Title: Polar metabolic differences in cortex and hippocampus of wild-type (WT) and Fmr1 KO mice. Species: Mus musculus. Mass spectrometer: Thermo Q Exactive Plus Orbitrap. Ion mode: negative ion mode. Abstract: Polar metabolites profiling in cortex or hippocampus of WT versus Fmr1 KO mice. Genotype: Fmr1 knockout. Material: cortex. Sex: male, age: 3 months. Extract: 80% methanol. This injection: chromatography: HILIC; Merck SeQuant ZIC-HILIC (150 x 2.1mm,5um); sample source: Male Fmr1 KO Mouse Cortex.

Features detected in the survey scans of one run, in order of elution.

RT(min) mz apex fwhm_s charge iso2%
6.84 145.051 1.4e5 6 - -
6.84 150.041 1.1e5 19 - -
6.84 187.108 8.1e4 17 - -
6.84 196.074 6.7e4 23 - -
6.84 131.034 6.6e4 9 - -
6.84 136.051 5.4e4 7 - -
6.84 283.081 5.4e4 17 - -
6.84 124.050 4.6e4 9 - -
6.84 93.008 3.8e4 7 - -
6.84 156.943 3.7e4 53 - -
6.84 99.019 3.2e4 6 - -
6.84 420.145 3.2e4 32 - -
6.84 565.177 1.4e5 14 1 5
6.84 347.026 5.1e4 46 - -
6.86 493.173 3.6e4 17 - -
6.86 155.107 3.4e4 71 - -
6.86 117.055 3.2e4 35 - -
6.87 294.994 1.0e5 27 - -
6.87 464.036 3.5e4 20 1 -
6.87 433.194 3.4e4 30 - -
6.91 278.088 5.2e4 19 - -
6.91 507.123 4.3e4 11 - -
6.91 139.006 3.4e4 36 - -
6.93 168.077 1.4e5 14 - -
6.93 485.141 8.9e4 12 1 -
6.93 115.058 7.8e4 19 - -
6.93 259.130 5.7e4 20 - -
6.93 443.190 3.1e4 14 - -
6.96 147.029 2.6e5 29 - -
6.96 101.023 2.3e5 16 - -
6.96 216.087 1.2e5 27 - -
6.96 122.975 9.9e4 88 - -
6.96 189.076 7.5e4 26 - -
6.96 121.051 6.6e4 10 - -
6.96 118.040 5.1e4 10 - -
6.96 103.058 4.7e4 42 - -
6.96 308.013 3.7e4 17 - -
6.96 166.065 3.2e4 108 - -
6.98 391.155 9.7e4 13 - -
6.98 138.022 5.7e4 14 - -
